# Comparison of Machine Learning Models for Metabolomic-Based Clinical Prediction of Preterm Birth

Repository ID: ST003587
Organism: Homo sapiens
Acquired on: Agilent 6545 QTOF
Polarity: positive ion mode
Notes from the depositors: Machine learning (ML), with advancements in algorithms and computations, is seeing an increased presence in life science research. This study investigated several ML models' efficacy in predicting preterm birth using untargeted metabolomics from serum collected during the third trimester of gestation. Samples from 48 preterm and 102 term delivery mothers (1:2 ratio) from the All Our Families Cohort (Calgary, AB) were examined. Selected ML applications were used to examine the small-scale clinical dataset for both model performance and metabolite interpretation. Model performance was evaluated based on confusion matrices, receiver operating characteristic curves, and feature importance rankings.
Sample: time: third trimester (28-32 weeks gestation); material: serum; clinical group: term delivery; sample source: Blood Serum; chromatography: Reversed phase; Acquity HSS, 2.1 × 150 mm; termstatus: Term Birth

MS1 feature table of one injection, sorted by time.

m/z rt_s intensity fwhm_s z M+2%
476.276 486 4.7e2 12 - -
353.192 487 1.5e3 7 - -
61.007 487 8.6e2 21 - -
178.122 487 5.9e2 8 - -
307.187 487 1.2e3 5 1 -
199.169 487 6.1e2 3 - -
349.161 487 1.0e3 5 - -
417.244 487 5.5e2 8 - -
461.270 487 5.3e2 10 - -
425.213 488 8.2e2 4 - -
267.120 488 4.8e2 4 - -
281.135 488 1.1e3 4 - -
265.104 488 1.5e3 4 - -
347.218 488 6.2e2 5 - -
125.986 489 3.2e3 132 - -
128.951 489 1.5e3 86 - -
156.578 489 7.3e2 3 - -
233.114 489 2.0e3 4 1 -
307.151 490 5.6e2 12 - -
652.399 490 4.8e2 11 - -
369.224 490 1.7e3 4 - -
608.874 491 6.7e2 10 - -
383.167 491 6.7e2 4 - -
285.065 491 7.5e2 4 - -
257.070 491 5.7e2 4 - -
224.096 492 5.0e2 3 - -
450.320 492 9.9e2 3 1 -
432.309 492 7.9e2 3 - -
373.218 492 7.0e2 5 - -
264.164 492 5.7e2 8 - -
302.304 492 1.9e3 4 1 -
472.301 492 1.7e3 3 1 -
414.299 492 9.2e2 3 - -
379.208 492 6.6e2 4 - -
244.637 492 6.1e2 3 - -
265.145 492 5.9e2 3 - -
347.265 492 4.8e2 4 - -
262.177 493 5.6e2 4 - -
255.098 493 1.4e3 4 - -
586.360 493 1.2e3 11 - -
299.146 493 1.1e3 4 - -
630.386 493 7.8e2 12 2 -
240.121 494 1.5e3 5 - -
253.140 494 9.3e2 4 - -
248.162 494 9.1e2 4 - -
233.150 495 2.6e3 5 1 -
586.861 495 8.0e2 10 - -
275.123 495 6.8e2 5 - -
213.148 495 6.6e2 4 - -
155.570 495 6.0e2 4 - -
343.207 495 5.4e2 8 - -
176.142 495 6.0e2 4 - -
440.266 495 5.1e2 16 - -
564.346 496 1.6e3 10 - -
387.179 496 1.5e3 4 1 -
425.135 496 1.2e3 4 - -
608.373 496 1.1e3 10 1 -
404.205 496 9.8e2 4 - -
189.091 496 9.2e2 4 - -
405.188 497 8.0e2 5 - -
207.135 497 2.1e3 5 - -
291.205 497 5.5e2 3 - -
542.334 497 1.7e3 10 2 -
219.135 497 5.8e2 11 - -
418.252 497 5.8e2 16 - -
359.182 498 1.8e3 9 1 -
259.130 498 5.4e2 11 - -
520.822 498 1.1e3 11 - -
303.215 498 8.0e2 3 - -
396.239 498 6.6e2 14 - -
335.182 498 2.1e3 5 - -
285.205 498 1.1e3 4 - -
564.848 498 8.7e2 11 - -
191.599 498 5.0e2 4 - -
341.171 499 8.7e2 5 - -
241.140 499 5.7e2 6 - -
295.151 499 5.2e2 18 - -
264.193 499 4.8e2 8 - -
520.320 500 2.0e3 11 - -
126.075 500 1.0e3 4 - -
105.562 500 7.1e2 3 - -
307.114 500 5.1e2 4 - -
220.166 500 6.2e2 3 - -
280.189 500 4.8e2 5 - -
393.186 501 1.2e3 5 - -
498.308 501 1.8e3 11 1 -
374.226 501 7.3e2 13 - -
343.187 501 5.1e2 35 - -
637.411 501 1.4e3 12 - -
681.436 501 8.9e2 14 - -
251.088 501 5.1e2 4 - -
313.163 501 4.7e2 5 - -
254.120 502 3.3e3 4 1 -
498.809 502 1.0e3 11 - -
195.583 502 4.9e2 5 - -
235.130 502 4.8e2 6 - -
279.192 502 7.3e2 12 - -
255.156 503 2.9e3 3 1 -
311.145 503 1.6e3 6 - -
204.091 503 9.8e2 4 - -
251.162 503 9.8e2 4 - -
208.065 503 5.3e2 5 - -
333.166 503 2.9e3 3 1 -
476.294 503 1.8e3 11 - -
369.225 503 1.1e3 4 - -
407.203 503 7.8e2 10 - -
351.215 503 7.8e2 4 - -
341.119 503 7.0e2 3 - -
593.385 504 2.1e3 12 - -
472.302 504 1.2e3 4 1 -
450.320 504 1.1e3 4 1 -
476.796 504 9.1e2 11 - -
347.181 504 6.0e2 7 - -
137.523 505 1.0e3 3 - -
172.052 505 7.9e2 3 - -
531.218 505 7.6e2 3 - -
242.070 505 6.1e2 3 - -
467.166 505 2.2e3 3 1 -
269.172 505 3.3e3 4 1 -
307.048 505 1.7e3 4 - -
114.502 505 7.5e2 3 - -
93.989 505 7.3e2 3 - -
324.038 505 6.5e2 4 - -
594.388 505 6.1e2 9 - -
549.359 506 2.7e3 12 - -
275.161 506 1.2e3 15 - -
454.281 506 1.4e3 11 - -
209.117 506 7.1e2 3 - -
275.088 506 6.5e2 4 - -
251.127 507 1.2e3 4 - -
550.362 507 7.6e2 10 - -
437.192 508 3.4e3 3 1 -
313.176 508 5.1e2 13 - -
349.161 508 7.1e2 5 - -
439.229 508 7.1e2 5 - -
454.783 508 6.9e2 12 - -
432.770 508 5.5e2 10 - -
339.177 508 2.9e3 6 - -
506.336 509 8.0e2 11 - -
445.198 509 7.1e2 11 - -
432.268 509 9.4e2 12 - -
337.161 509 5.0e2 6 - -
319.150 510 9.9e2 3 - -
272.294 510 9.7e2 4 - -
160.957 511 7.6e2 83 - -
193.120 511 7.1e2 5 - -
659.406 511 5.6e2 12 - -
223.130 511 5.6e2 24 - -
171.138 511 9.4e2 3 - -
153.127 511 8.6e2 4 - -
295.188 511 5.7e2 8 - -
209.154 512 3.1e3 4 - -
410.255 512 7.6e2 9 - -
404.263 512 6.6e2 3 - -
431.200 512 6.5e2 4 - -
331.151 512 3.2e3 4 1 -
213.096 512 3.1e3 4 2 -
233.609 512 1.9e3 4 2 -
231.136 512 1.4e3 4 - -
425.184 512 7.9e2 4 - -
335.218 512 4.8e2 8 - -
253.119 513 7.5e2 4 - -
332.315 513 6.3e2 4 - -
476.619 513 5.1e2 7 - -
122.097 513 1.1e3 6 - -
121.088 513 8.2e2 4 - -
637.895 513 5.2e2 11 - -
306.203 513 5.0e2 1 - -
305.208 513 4.8e2 16 - -
330.299 514 1.5e3 4 1 -
303.155 514 6.5e2 4 - -
269.208 514 6.0e2 4 - -
331.223 514 5.5e2 7 - -
199.170 514 5.3e2 2 - -
186.185 515 2.9e3 4 1 -
415.209 515 8.2e2 3 - -
321.166 515 7.4e2 4 - -
453.166 516 4.7e2 3 - -
207.135 516 1.4e3 4 - -
491.298 516 7.3e2 13 - -
513.312 516 4.9e2 16 - -
167.143 516 4.9e2 4 - -
395.203 516 2.0e3 3 1 -
615.882 516 6.6e2 12 - -
185.154 516 5.3e2 4 - -
286.143 517 2.6e3 3 1 -
195.583 517 1.8e3 3 - -
355.148 517 6.4e2 4 - -
315.156 517 5.9e2 5 - -
615.380 517 1.1e3 11 - -
469.287 518 9.4e2 11 2 -
593.869 518 7.5e2 10 2 -
307.187 518 5.9e2 9 - -
252.123 518 2.3e3 4 - -
101.949 518 1.9e3 129 - -
277.140 518 1.2e3 4 - -
272.294 519 7.0e2 5 - -
329.004 519 8.8e2 6 - -
135.081 519 6.6e2 4 - -
313.124 519 5.9e2 3 - -
317.135 519 2.0e3 3 1 -
251.163 519 2.0e3 4 1 -
261.145 519 1.5e3 4 - -
571.354 519 1.3e3 13 1 -
352.983 519 9.8e2 5 - -
523.301 519 6.8e2 2 - -
332.315 519 6.8e2 4 - -
348.989 520 3.4e3 5 1 92
289.177 520 2.1e3 4 1 -
98.984 520 9.2e2 5 - -
325.197 520 6.5e2 4 - -
165.573 520 6.1e2 4 - -
239.125 520 5.4e2 3 - -
217.121 520 5.1e2 6 - -
327.007 520 9.0e2 6 - -
212.200 520 7.6e2 4 - -
417.223 520 2.1e3 4 1 -
447.273 521 1.1e3 14 - -
373.255 521 9.4e2 7 - -
258.279 521 2.1e3 6 1 -
337.197 521 6.0e2 4 - -
407.203 522 1.8e3 5 - -
164.078 522 8.1e2 4 - -
271.190 522 7.4e2 3 - -
345.203 522 3.0e3 5 1 -
549.343 522 1.4e3 11 - -
257.174 522 7.9e2 4 - -
571.856 522 7.7e2 12 - -
425.762 522 5.7e2 14 - -
447.775 522 5.5e2 12 - -
361.257 523 2.0e3 3 1 -
517.275 523 1.1e3 4 1 -
184.591 523 1.0e3 4 - -
301.252 523 5.0e2 3 - -
343.247 523 1.9e3 3 1 -
425.260 523 1.2e3 14 - -
200.106 523 1.1e3 3 2 -
475.286 523 5.6e2 9 - -
186.956 523 1.2e3 84 - -
329.171 523 4.8e2 5 - -
330.299 524 2.4e3 4 1 -
341.171 524 1.8e3 6 1 -
317.191 524 9.4e2 5 - -
549.843 524 8.0e2 11 2 -
186.185 524 7.2e2 4 - -
363.177 524 2.3e3 5 1 -
527.830 524 7.4e2 11 2 -
324.216 524 5.3e2 3 - -
235.166 525 1.6e3 7 - -
403.247 525 1.5e3 13 2 -
96.961 525 7.8e2 86 - -
527.328 525 1.3e3 11 1 -
92.503 525 5.0e2 19 - -
379.171 526 8.9e2 5 - -
279.155 526 1.0e3 10 - -
739.479 527 8.8e2 12 - -
237.146 527 8.6e2 6 - -
329.229 528 3.6e3 6 - -
381.234 528 1.4e3 12 2 -
142.976 528 1.3e3 130 - -
505.316 528 1.3e3 10 2 -
224.604 528 8.6e2 3 - -
303.193 528 5.7e2 5 - -
376.258 528 6.3e2 3 - -
330.232 529 6.8e2 4 - -
393.285 529 6.3e2 4 - -
257.111 529 4.8e2 3 - -
167.078 529 6.5e2 4 - -
351.214 529 5.7e2 12 - -
483.302 529 9.7e2 11 2 -
695.453 530 1.7e3 12 - -
453.244 530 7.8e2 3 - -
195.138 530 6.0e2 4 - -
431.260 530 5.2e2 7 - -
163.586 530 1.6e3 4 - -
412.320 530 2.7e3 5 1 -
777.393 530 8.5e2 4 1 -
269.172 530 6.7e2 4 - -
233.587 531 2.0e3 4 2 -
404.218 531 5.7e2 3 - -
172.169 531 2.8e3 3 - -
254.100 531 1.3e3 4 2 -
795.359 531 8.0e2 2 1 -
432.250 531 7.8e2 4 - -
823.377 531 5.4e2 3 - -
160.562 531 1.6e3 4 - -
339.213 531 1.1e3 4 - -
471.144 531 4.9e2 2 - -
181.076 532 1.0e3 4 - -
335.146 532 5.1e2 8 - -
652.430 532 8.0e2 12 - -
696.456 532 5.9e2 13 - -
309.165 532 5.5e2 7 - -
325.176 532 5.6e2 1 - -
461.289 533 7.1e2 9 - -
651.427 533 2.6e3 12 - -
323.146 533 1.0e3 15 - -
204.091 534 5.3e2 4 - -
564.346 534 6.3e2 13 - -
666.414 534 6.1e2 13 - -
369.226 535 2.0e3 4 1 -
157.083 535 1.0e3 104 - -
319.187 535 7.6e2 12 - -
363.212 535 6.8e2 4 - -
325.162 535 2.9e3 4 1 -
335.182 535 1.2e3 5 - -
644.401 535 7.4e2 13 - -
351.177 535 6.5e2 4 - -
251.197 535 6.1e2 6 - -
317.135 535 4.8e2 3 - -
311.182 536 3.5e3 4 1 -
359.218 536 1.6e3 4 1 -
247.166 536 9.7e2 7 - -
363.177 536 8.9e2 9 - -
305.171 536 8.7e2 4 - -
336.179 536 7.5e2 4 - -
267.156 536 7.0e2 4 - -
257.113 536 5.7e2 3 - -
273.082 536 5.3e2 5 - -
285.107 536 3.1e3 2 1 -
289.137 536 1.3e3 3 - -
369.128 536 1.0e3 2 - -
243.090 536 7.7e2 4 - -
317.171 536 6.8e2 5 - -
347.181 536 5.7e2 6 - -
247.130 536 5.6e2 5 - -
569.327 536 5.4e2 3 - -
607.401 536 3.5e3 10 - -
226.951 536 2.9e3 2 - -
299.080 536 2.5e3 5 1 -
285.146 536 1.8e3 4 - -
90.976 536 1.8e3 3 - -
345.203 536 1.7e3 5 1 -
197.084 536 1.5e3 4 - -
243.941 536 7.4e2 3 - -
501.176 536 6.1e2 4 - -
331.186 536 6.0e2 5 - -
288.921 536 5.9e2 3 - -
265.071 536 5.5e2 3 - -
220.934 536 5.4e2 3 - -
459.195 536 5.4e2 2 - -
333.202 536 4.8e2 29 - -
353.094 536 4.8e2 2 - -
331.150 537 1.9e3 3 - -
297.110 537 1.5e3 4 1 43
203.102 537 1.4e3 3 - -
244.129 537 1.2e3 4 - -
284.116 537 9.2e2 3 - -
353.132 537 8.7e2 2 - -
396.240 537 6.9e2 3 - -
273.143 537 6.2e2 4 - -
341.159 537 5.5e2 5 - -
333.058 537 5.2e2 2 - -
238.111 537 1.7e3 4 - -
271.086 537 1.6e3 4 - -
278.209 537 1.5e3 5 1 -
303.119 537 7.7e2 5 - -
365.192 537 7.2e2 4 - -
314.305 537 6.5e2 5 - -
353.192 537 6.2e2 5 - -
343.186 537 5.7e2 6 - -
256.084 537 5.2e2 4 - -
327.192 537 1.7e3 5 1 -
357.202 537 1.1e3 4 - -
380.255 537 8.9e2 8 - -
341.132 537 8.2e2 2 - -
235.166 538 2.8e3 5 1 -
319.150 538 1.4e3 3 - -
497.270 538 1.3e3 5 1 -
608.404 538 1.1e3 10 - -
249.182 538 7.9e2 4 - -
191.179 538 1.9e3 4 - -
144.585 538 5.7e2 7 - -
153.591 538 4.8e2 7 - -
135.117 539 7.4e2 8 - -
520.822 539 5.9e2 13 - -
153.127 539 5.7e2 7 - -
135.080 539 6.1e2 3 - -
281.137 539 6.5e2 3 - -
439.275 539 4.9e2 11 - -
119.086 540 1.6e3 4 - -
846.439 540 5.9e2 3 1 -
91.054 540 5.1e2 3 - -
227.082 540 2.1e3 4 2 -
183.080 540 4.9e2 4 - -
234.149 540 2.0e3 4 - -
285.203 540 1.6e3 4 - -
247.596 540 6.8e2 3 - -
468.307 541 3.3e3 4 1 -
490.289 541 1.1e3 5 - -
498.809 541 7.8e2 10 - -
622.388 541 7.7e2 13 2 -
253.630 541 1.1e3 4 - -
520.321 541 9.7e2 15 - -
600.877 541 5.6e2 14 - -
805.411 542 1.9e3 3 1 15
569.328 542 6.1e2 4 - -
558.419 542 5.2e2 10 - -
311.159 542 5.0e2 7 - -
379.171 542 9.9e2 4 - -
